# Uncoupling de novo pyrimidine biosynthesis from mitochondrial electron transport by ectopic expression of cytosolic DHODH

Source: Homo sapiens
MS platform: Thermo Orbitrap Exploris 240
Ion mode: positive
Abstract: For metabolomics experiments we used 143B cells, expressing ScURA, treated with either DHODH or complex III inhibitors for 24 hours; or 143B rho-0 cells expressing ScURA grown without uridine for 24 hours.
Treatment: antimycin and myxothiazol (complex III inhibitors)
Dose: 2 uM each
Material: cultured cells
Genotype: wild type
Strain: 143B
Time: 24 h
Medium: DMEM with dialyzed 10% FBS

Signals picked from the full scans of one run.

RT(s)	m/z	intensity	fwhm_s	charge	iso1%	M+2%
525	231.026	5.9e4	8	-	-	-
526	617.698	2.2e5	25	-	-	-
526	706.513	2.0e5	29	-	-	-
526	767.009	1.3e5	10	-	-	-
526	830.341	1.2e5	19	-	-	-
526	618.575	9.5e4	26	-	-	-
527	617.949	6.4e5	36	-	-	-
527	617.823	5.5e5	35	2	72	-
527	705.939	3.2e5	40	-	-	-
527	706.370	3.1e5	35	-	-	-
527	618.450	1.8e5	32	-	-	-
527	653.787	1.4e5	23	-	-	-
527	658.742	1.2e5	25	-	-	-
527	556.794	1.1e5	28	-	-	-
527	711.865	9.4e4	11	2	96	-
527	236.957	8.3e4	36	-	-	-
527	706.799	7.6e4	30	-	-	-
527	103.956	6.5e4	24	-	-	-
528	618.074	6.5e5	36	-	-	-
528	618.199	4.9e5	35	-	-	-
528	492.008	1.4e5	9	-	-	-
528	850.117	1.4e5	10	-	-	-
528	712.223	1.2e5	16	-	-	-
528	333.931	5.8e4	29	-	-	-
529	830.675	1.7e5	16	-	-	-
529	766.623	1.6e5	13	-	-	-
529	712.151	1.1e5	16	-	-	-
529	711.936	1.1e5	12	-	-	-
529	838.673	7.6e4	11	-	-	-
529	719.937	6.0e4	22	-	-	-
529	248.088	5.8e4	14	-	-	-
530	335.074	8.1e5	11	1	10	-
530	706.083	4.0e5	38	-	-	-
530	706.226	3.7e5	40	-	-	-
530	766.855	1.4e5	16	-	-	-
530	823.429	8.0e4	34	3	128	-
530	767.086	7.3e4	16	-	-	-
530	766.547	1.3e5	6	-	-	-
530	830.842	1.3e5	14	-	-	-
530	188.958	1.1e5	23	-	-	-
530	400.901	7.7e4	25	-	-	-
530	766.469	7.5e4	9	-	-	-
531	116.011	7.2e5	9	-	-	-
531	766.700	1.7e5	12	-	-	-
531	830.425	1.6e5	11	3	87	-
531	766.932	1.4e5	15	-	-	-
531	190.957	1.0e5	24	-	-	-
531	830.257	9.1e4	25	3	175	-
531	338.077	9.0e4	9	-	-	-
531	711.793	8.0e4	13	2	86	-
531	720.223	7.6e4	15	-	-	-
531	335.932	6.9e4	25	-	-	-
531	720.080	6.9e4	10	-	-	-
531	262.140	6.4e4	14	-	-	-
531	838.840	6.1e4	8	-	-	-
532	414.884	5.0e5	22	1	15	14
532	830.508	1.8e5	9	-	-	-
532	766.777	1.7e5	16	-	-	-
532	712.079	1.6e5	9	-	-	-
532	293.907	1.3e5	26	-	-	-
532	706.656	1.1e5	43	-	-	-
532	391.884	9.6e4	23	-	-	-
532	720.366	6.2e4	24	-	-	-
532	774.313	6.2e4	11	-	-	-
533	528.839	1.1e5	36	-	-	-
533	448.835	9.5e4	36	-	-	-
533	140.011	8.2e4	16	-	-	-
533	394.895	6.1e4	28	-	-	-
534	392.915	7.9e5	11	-	-	-
534	294.938	6.6e5	11	-	-	-
534	409.942	4.7e5	11	-	-	-
534	507.918	4.6e5	11	-	-	-
534	311.965	4.3e5	10	-	-	-
534	490.892	3.9e5	11	-	-	-
534	213.988	2.8e5	11	-	-	-
534	605.896	2.8e5	9	-	-	-
534	588.869	2.6e5	11	-	-	-
534	703.873	1.4e5	10	-	-	-
534	373.912	1.1e5	23	-	-	-
534	332.885	1.1e5	26	-	-	-
534	686.846	1.0e5	11	-	-	-
534	801.849	8.6e4	9	-	-	-
534	274.948	8.0e4	18	-	-	-
534	767.163	7.9e4	8	-	-	-
535	430.862	3.3e5	34	-	-	-
535	193.998	2.5e5	24	-	-	-
535	357.934	2.1e5	19	-	-	-
535	712.008	1.3e5	20	-	-	-
535	203.007	1.0e5	22	-	-	-
535	275.935	1.0e5	24	-	-	-
535	546.812	6.0e4	33	-	-	-
537	779.429	7.3e4	5	-	-	-
537	413.897	7.2e4	29	-	-	-
538	258.663	2.5e5	16	2	29	-
538	205.082	1.9e5	9	-	-	-
538	276.155	1.0e5	11	-	-	-
539	376.971	4.4e5	16	1	8	44
539	474.948	3.5e5	17	1	9	45
539	139.988	1.2e5	17	-	-	-
540	109.028	1.1e5	9	-	-	-
541	278.994	3.3e5	16	-	-	-
541	280.990	1.6e5	16	-	-	-
541	320.021	1.1e5	16	-	-	-
541	842.453	6.6e4	15	-	-	-
542	427.095	4.0e5	10	1	15	12
542	316.904	1.7e5	31	-	-	-
542	849.867	1.0e5	7	-	-	-
542	338.886	6.7e4	34	-	-	-
542	360.140	6.2e4	8	-	-	-
543	483.015	9.0e4	10	-	-	-
543	823.930	8.3e4	8	-	-	-
543	209.059	6.4e4	16	-	-	-
545	522.203	1.6e5	34	-	-	-
545	336.275	1.1e5	368	-	-	-
545	711.936	6.3e4	19	-	-	-
546	191.066	5.4e5	9	1	7	-
546	198.953	3.2e5	16	-	-	-
546	461.919	6.1e4	8	-	-	-
546	243.026	4.6e5	14	-	-	-
546	273.037	4.6e5	13	1	9	-
546	283.019	2.2e5	12	-	-	-
546	414.897	1.3e5	14	-	-	-
546	218.943	1.1e5	15	-	-	-
546	237.016	9.1e4	8	-	-	-
546	777.727	8.1e4	5	-	-	-
547	261.037	3.0e5	8	-	-	-
547	219.005	1.2e5	9	-	-	-
547	240.925	9.2e4	12	-	-	-
548	313.030	1.7e5	9	-	-	-
548	460.825	1.5e5	13	-	-	-
548	358.876	1.2e5	13	-	-	-
548	142.948	1.1e5	14	-	-	-
548	120.966	9.1e4	15	-	-	-
548	291.048	6.2e4	12	-	-	-
549	777.573	8.2e4	14	-	-	-
549	262.907	5.8e4	7	-	-	-
550	243.144	5.0e5	6	-	-	-
550	209.138	6.6e4	349	-	-	-
551	250.038	2.3e5	19	-	-	-
551	584.089	2.2e5	11	1	21	-
551	405.010	1.8e5	12	-	-	-
551	828.257	1.2e5	18	3	79	-
551	212.088	6.4e4	87	-	-	-
552	422.036	9.7e4	17	-	-	-
552	741.904	9.2e4	17	-	-	-
552	592.904	8.4e4	8	-	-	-
553	710.078	2.4e5	15	-	-	-
553	621.570	1.2e5	9	-	-	-
553	714.393	8.0e4	13	-	-	-
553	212.102	6.5e4	35	-	-	-
553	659.671	6.4e4	8	-	-	-
553	823.428	5.8e4	7	-	-	-
554	605.980	5.5e5	12	1	14	-
554	710.222	1.9e5	17	-	-	-
554	777.495	1.7e5	7	-	-	-
554	703.957	1.6e5	10	-	-	-
554	830.842	1.4e5	4	-	-	-
554	710.508	1.1e5	8	-	-	-
554	715.061	1.0e5	12	-	-	-
554	177.045	7.2e4	17	-	-	-
554	823.903	7.1e4	18	-	-	-
554	857.170	6.7e4	12	-	-	-
555	725.926	3.6e5	19	1	28	17
555	709.935	3.0e5	15	-	-	-
555	186.016	1.9e5	11	-	-	-
555	291.130	1.7e5	11	-	-	-
555	705.797	1.3e5	13	-	-	-
555	766.623	1.3e5	8	-	-	-
555	621.194	1.2e5	15	2	55	-
555	827.923	1.1e5	12	2	88	-
555	551.967	6.9e4	22	-	-	-
555	684.203	6.1e4	340	-	-	-
555	693.012	5.9e4	5	-	-	-
556	136.062	5.1e5	17	-	-	-
556	627.949	3.2e5	12	1	26	17
556	563.923	2.4e5	11	-	-	-
556	564.920	1.5e5	12	-	-	-
556	710.365	1.4e5	13	-	-	-
556	897.224	1.1e5	10	-	-	-
556	553.061	1.1e5	14	-	-	-
556	709.649	9.0e4	19	-	-	-
556	684.256	8.8e4	17	-	-	-
556	647.937	8.1e4	25	-	-	-
556	127.001	8.0e4	11	-	-	-
556	662.898	6.9e4	16	-	-	-
556	747.907	6.3e4	22	-	-	-
556	258.110	6.1e4	28	-	-	-
557	570.999	6.8e5	10	1	24	14
557	525.030	2.0e5	11	-	-	-
557	621.444	1.3e5	8	-	-	-
557	823.596	1.0e5	23	-	-	-
557	565.918	9.3e4	12	-	-	-
557	586.977	8.8e4	9	-	-	-
557	643.927	8.7e4	9	-	-	-
557	605.948	7.8e4	13	-	-	-
557	400.244	6.5e4	120	-	-	-
558	243.645	1.7e5	9	-	-	-
558	828.090	1.6e5	12	-	-	-
558	546.999	1.3e5	10	-	-	-
558	621.319	1.2e5	12	-	-	-
558	580.950	1.1e5	15	1	56	-
558	212.090	9.3e4	11	-	-	-
558	545.961	9.3e4	16	-	-	-
558	755.048	8.4e4	16	-	-	-
558	830.341	7.2e4	7	-	-	-
558	191.111	6.7e4	88	-	-	-
558	134.048	5.8e4	9	-	-	-
559	484.277	3.3e5	12	1	27	-
559	683.967	2.5e5	15	-	-	-
559	709.791	1.9e5	19	-	-	-
559	530.988	1.8e5	15	-	-	-
559	247.094	1.4e5	15	-	-	-
559	755.139	1.0e5	13	-	-	-
559	567.970	8.4e4	16	-	-	-
560	684.047	3.7e5	10	1	26	-
560	803.991	1.5e5	10	-	-	-
560	819.970	1.1e5	11	-	-	-
560	105.074	9.8e4	82	-	-	-
560	348.070	8.9e4	16	-	-	-
561	398.169	1.5e5	21	-	-	-
561	782.023	6.1e4	11	-	-	-
562	303.048	1.9e5	14	-	-	-
562	754.866	6.4e4	13	-	-	-
562	353.094	9.1e5	9	1	12	-
562	88.039	8.8e5	14	-	-	-
562	265.112	8.3e5	32	1	13	-
562	190.107	8.1e5	86	-	-	-
562	222.108	3.7e5	17	-	-	-
562	131.045	2.3e5	11	-	-	-
562	706.014	1.6e5	10	1	26	-
562	178.048	1.4e5	14	-	-	-
562	205.155	1.3e5	13	-	-	-
562	298.097	7.5e4	24	-	-	-
562	102.128	6.5e4	351	-	-	-
562	351.069	6.5e4	16	-	-	-
562	213.095	5.9e4	104	-	-	-
563	397.165	8.0e5	21	-	-	-
563	116.034	5.2e5	13	-	-	-
563	74.024	1.9e5	10	-	-	-
563	489.018	1.7e5	7	-	-	-
563	306.181	1.5e5	43	-	-	-
563	226.180	1.4e5	133	-	-	-
563	103.087	1.3e5	6	-	-	-
563	415.182	6.6e4	17	-	-	-
563	343.040	6.4e4	9	-	-	-
564	375.076	4.8e5	8	1	13	-
564	206.152	3.5e5	13	2	24	-
564	744.083	2.7e5	9	1	26	-
564	86.060	1.8e5	130	-	-	-
564	215.006	1.6e5	9	-	-	-
564	333.058	1.2e5	12	-	-	-
564	586.995	9.5e4	8	-	-	-
564	156.027	8.1e4	9	-	-	-
564	283.175	7.8e4	361	-	-	-
564	506.991	6.0e4	5	-	-	-
565	104.107	4.7e5	25	-	-	-
565	397.058	2.4e5	8	-	-	-
565	495.035	8.1e4	9	-	-	-
566	437.080	7.0e5	7	1	12	-
566	459.062	1.5e5	7	-	-	-
566	374.997	1.4e5	10	-	-	-
567	221.014	3.8e5	12	-	-	-
567	243.026	3.3e5	9	-	-	-
567	278.064	2.5e5	8	-	-	-
567	127.039	1.6e5	8	-	-	-
567	207.005	1.4e5	8	-	-	-
567	768.033	9.1e4	10	-	-	-
567	98.984	7.6e4	10	-	-	-
567	396.978	7.0e4	7	-	-	-
567	410.951	6.1e4	16	-	-	-
568	283.019	8.8e5	8	1	6	-
568	225.016	4.6e5	8	-	-	-
568	261.037	3.8e5	8	-	-	-
568	318.991	1.6e5	14	-	-	-
568	777.495	9.7e4	7	-	-	-
568	521.067	8.8e4	7	-	-	-
568	481.044	7.9e4	7	-	-	-
568	340.973	7.2e4	13	-	-	-
568	508.928	6.2e4	22	-	-	-
568	274.092	6.1e4	22	-	-	-
569	299.085	9.7e4	8	-	-	-
569	306.095	6.6e4	7	-	-	-
569	458.983	6.3e4	8	-	-	-
570	305.098	2.6e5	9	1	12	-
570	442.147	2.5e5	9	1	22	-
570	402.978	6.9e4	7	-	-	-
571	350.156	8.7e4	9	-	-	-
572	327.080	1.0e5	8	-	-	-
572	828.591	5.8e4	17	-	-	-
573	358.876	9.1e4	14	-	-	-
573	380.858	7.2e4	26	-	-	-
573	414.884	7.0e4	21	-	-	-
574	382.030	2.3e5	9	-	-	-
574	430.862	7.1e4	14	-	-	-
575	284.053	3.0e5	9	1	9	-
575	404.012	1.4e5	10	-	-	-
576	230.964	8.1e4	9	-	-	-
576	365.106	7.8e4	33	-	-	-
577	187.000	1.4e5	9	-	-	-
577	340.081	1.3e5	9	-	-	-
577	208.982	1.3e5	10	-	-	-
578	194.085	9.8e5	18	-	-	-
579	780.066	8.3e4	6	-	-	-
580	767.057	1.1e5	12	1	35	-
580	827.923	1.0e5	6	-	-	-
580	621.570	7.6e4	27	-	-	-
581	613.160	1.1e6	12	1	23	8
581	669.079	1.0e6	11	1	24	45
581	635.142	1.8e5	12	1	22	-
581	691.061	1.4e5	11	1	30	61
581	709.791	1.1e5	21	-	-	-
581	307.083	1.1e5	10	-	-	-
581	777.419	9.4e4	22	-	-	-
581	673.071	9.1e4	12	-	-	-
581	659.980	8.3e4	26	-	-	-
581	745.136	7.5e4	34	-	-	-
581	621.444	6.9e4	17	-	-	-
582	776.878	7.5e4	25	-	-	-
582	714.310	6.4e4	28	-	-	-
582	833.281	5.8e4	9	-	-	-
583	659.903	9.3e4	20	-	-	-
585	744.680	3.3e5	26	-	-	-
585	818.948	1.3e5	18	-	-	-
585	259.092	6.9e4	9	-	-	-
585	237.955	6.6e4	27	-	-	-
586	779.610	4.0e5	34	-	-	-
586	779.702	3.2e5	40	-	-	-
586	262.907	2.2e5	23	-	-	-
586	714.393	2.0e5	27	-	-	-
586	715.145	2.0e5	5	-	-	-
586	744.954	1.9e5	21	-	-	-
586	659.671	1.7e5	5	-	-	-
586	240.925	1.5e5	25	-	-	-
586	355.019	1.2e5	9	-	-	-
586	275.935	1.1e5	26	-	-	-
586	857.571	1.1e5	24	-	-	-
586	659.826	9.9e4	13	-	-	-
586	857.771	7.0e4	31	-	-	-
586	436.867	5.9e4	6	-	-	-
586	819.550	5.9e4	9	-	-	-
587	714.727	7.5e5	49	-	-	-
587	714.560	5.6e5	50	3	83	-
587	819.249	1.8e5	23	-	-	-
587	590.090	1.8e5	9	1	17	-
587	779.884	1.7e5	25	-	-	-
587	819.148	1.5e5	22	-	-	-
587	330.073	7.9e4	34	-	-	-
587	659.594	7.2e4	26	-	-	-
588	714.476	4.0e5	30	-	-	-
588	142.948	2.7e5	25	-	-	-
588	744.589	2.4e5	36	-	-	-
588	744.863	2.3e5	28	-	-	-
588	857.371	1.5e5	9	-	-	-
588	218.984	1.3e5	28	-	-	-
588	818.847	1.1e5	13	2	104	-
588	236.957	1.0e5	27	-	-	-
588	819.449	8.3e4	13	-	-	-
588	375.224	7.9e4	9	-	-	-
589	715.061	2.6e5	22	-	-	-
589	188.116	1.2e5	9	-	-	-
589	779.975	1.1e5	13	-	-	-
589	779.246	1.1e5	29	-	-	-
589	744.407	1.0e5	13	-	-	-
589	203.007	9.7e4	27	-	-	-
589	318.912	6.6e4	23	-	-	-
590	203.150	3.5e5	12	-	-	-
590	164.930	1.0e5	14	-	-	-
590	660.057	9.4e4	28	-	-	-
590	769.517	8.3e4	13	-	-	-
591	263.087	3.2e5	9	1	11	-
591	659.748	1.3e5	13	-	-	-
591	285.069	1.1e5	9	-	-	-
591	245.077	1.0e5	9	-	-	-
591	857.170	9.1e4	28	-	-	-
591	233.655	7.2e4	18	-	-	-
592	212.954	6.6e4	6	-	-	-
592	833.209	6.1e4	16	-	-	-
594	249.072	7.6e5	9	1	10	-
594	248.077	4.4e5	9	1	9	16
594	271.054	2.5e5	9	-	-	-
594	745.045	1.3e5	18	-	-	-
594	293.134	8.2e4	9	-	-	-
594	262.897	7.6e4	11	-	-	-
595	714.978	3.4e5	24	-	-	-
595	779.793	2.4e5	53	-	-	-
595	744.498	2.0e5	27	-	-	-
595	364.203	7.8e4	10	-	-	-
595	190.972	7.4e4	8	-	-	-
595	164.920	6.4e4	19	-	-	-
595	139.988	6.1e4	38	-	-	-
595	714.643	7.0e5	53	-	-	-
595	714.810	6.3e5	50	-	-	-
595	779.519	3.8e5	53	-	-	-
595	744.772	3.0e5	25	-	-	-
595	779.337	2.4e5	30	-	-	-
596	484.976	4.0e5	10	1	10	-
596	819.048	1.5e5	28	-	-	-
596	528.940	6.5e4	12	-	-	-
597	194.085	8.6e5	11	-	-	-
597	506.958	2.5e5	10	-	-	-
